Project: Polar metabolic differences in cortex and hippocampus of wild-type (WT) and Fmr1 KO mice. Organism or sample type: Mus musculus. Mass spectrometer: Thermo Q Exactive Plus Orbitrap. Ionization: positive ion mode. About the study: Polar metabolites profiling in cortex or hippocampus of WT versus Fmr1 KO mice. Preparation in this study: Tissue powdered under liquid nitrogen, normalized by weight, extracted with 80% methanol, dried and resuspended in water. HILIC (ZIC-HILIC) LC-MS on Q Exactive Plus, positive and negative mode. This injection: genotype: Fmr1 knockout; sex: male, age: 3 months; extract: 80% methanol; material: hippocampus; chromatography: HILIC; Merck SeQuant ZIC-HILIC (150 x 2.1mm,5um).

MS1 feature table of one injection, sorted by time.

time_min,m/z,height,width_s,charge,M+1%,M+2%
1.86,105.070,5.0e5,25,-,-,-
1.86,272.131,4.4e5,11,-,-,-
1.86,157.086,3.5e5,23,-,-,-
1.86,253.143,3.4e5,24,-,-,-
1.86,325.248,3.3e5,20,-,-,-
1.86,237.185,3.3e5,21,-,-,-
1.86,235.169,3.1e5,27,-,-,-
1.86,788.615,2.9e5,28,-,-,-
1.86,197.117,2.9e5,21,-,-,-
1.86,217.122,2.6e5,21,-,-,-
1.86,85.065,2.6e5,25,-,-,-
1.86,325.201,2.5e5,16,-,-,-
1.86,111.044,2.5e5,27,-,-,-
1.86,239.128,2.4e5,18,-,-,-
1.86,260.131,2.3e5,7,-,-,-
1.86,301.164,2.3e5,18,-,-,-
1.86,129.091,2.3e5,21,-,-,-
1.86,262.165,2.2e5,11,-,-,-
1.86,545.343,2.1e5,24,-,-,-
1.86,143.107,2.1e5,13,-,-,-
1.86,560.327,2.1e5,13,-,-,-
1.86,83.086,2.0e5,28,-,-,-
1.86,925.803,2.0e5,57,-,-,-
1.86,203.143,2.0e5,17,-,-,-
1.86,122.027,2.0e5,16,-,-,-
1.86,258.206,2.0e5,11,-,-,-
1.86,157.122,1.8e5,11,-,-,-
1.86,191.107,1.7e5,11,-,-,-
1.86,181.086,1.7e5,17,-,-,-
1.86,260.149,1.6e5,14,-,-,-
1.86,246.170,1.6e5,13,-,-,-
1.86,438.297,1.6e5,13,-,-,-
1.86,189.127,1.6e5,14,-,-,-
1.86,306.191,1.5e5,13,-,-,-
1.86,81.289,1.5e5,24,-,-,-
1.86,818.589,1.4e5,24,-,-,-
1.88,169.086,1.0e6,17,-,-,-
1.88,115.076,1.0e6,24,-,-,-
1.88,137.096,9.0e5,21,-,-,-
1.88,119.086,7.8e5,53,-,-,-
1.88,139.075,6.3e5,21,-,-,-
1.88,107.086,6.2e5,24,-,-,-
1.88,125.096,5.9e5,24,-,-,-
1.88,109.065,5.7e5,21,-,-,-
1.88,336.201,5.7e5,13,-,-,-
1.88,258.116,5.0e5,16,-,-,-
1.88,237.148,4.8e5,17,-,-,-
1.88,240.196,4.1e5,11,-,-,-
1.88,200.164,4.1e5,18,-,-,-
1.88,81.070,3.9e5,30,-,-,-
1.88,317.189,3.8e5,8,-,-,-
1.88,223.133,3.6e5,23,-,-,-
1.88,214.180,3.4e5,24,-,-,-
1.88,165.127,3.3e5,23,-,-,-
1.88,318.191,3.1e5,18,-,-,-
1.88,278.160,3.0e5,11,-,-,-
1.88,398.326,2.9e5,20,-,-,-
1.88,215.128,2.9e5,25,-,-,-
1.88,520.337,2.9e5,24,-,-,-
1.88,555.292,2.7e5,21,-,-,-
1.88,289.164,2.5e5,7,-,-,-
1.88,292.175,2.4e5,11,-,-,-
1.88,229.143,2.2e5,21,-,-,-
1.88,151.075,2.2e5,47,-,-,-
1.88,291.195,2.0e5,24,-,-,-
1.88,212.201,2.0e5,14,-,-,-
1.88,145.101,1.9e5,23,-,-,-
1.88,258.170,1.7e5,21,-,-,-
1.88,213.098,1.6e5,14,-,-,-
1.88,203.107,1.6e5,16,-,-,-
1.91,139.112,8.8e5,21,-,-,-
1.91,370.295,7.4e5,17,-,-,-
1.91,261.126,6.8e5,8,-,-,-
1.91,468.308,4.7e5,17,-,-,-
1.91,181.122,4.4e5,24,-,-,-
1.91,104.107,4.1e5,16,-,-,-
1.91,131.070,3.6e5,17,-,-,-
1.91,125.060,3.4e5,20,-,-,-
1.91,516.301,3.2e5,11,-,-,-
1.91,221.153,2.6e5,24,-,-,-
1.91,113.096,2.5e5,18,-,-,-
1.91,159.117,2.5e5,20,-,-,-
1.91,424.215,2.4e5,8,-,-,-
1.91,185.117,2.4e5,21,-,-,-
1.91,243.123,1.9e5,11,-,-,-
1.91,382.243,1.7e5,7,-,-,-
1.93,319.226,9.5e5,11,1,22,-
1.93,432.280,9.0e5,11,1,17,-
1.93,337.237,7.1e5,13,-,-,-
1.93,301.216,6.6e5,11,-,-,-
1.93,165.091,5.0e5,21,-,-,-
1.93,476.306,4.5e5,14,-,-,-
1.93,265.216,2.2e5,23,-,-,-
1.93,297.169,1.5e5,17,-,-,-
1.93,117.070,1.5e5,30,-,-,-
1.95,257.222,9.8e5,13,-,-,-
1.95,155.107,7.2e5,20,-,-,-
1.95,181.159,5.4e5,10,-,-,-
1.95,305.152,4.8e5,8,-,-,-
1.95,216.196,4.4e5,14,-,-,-
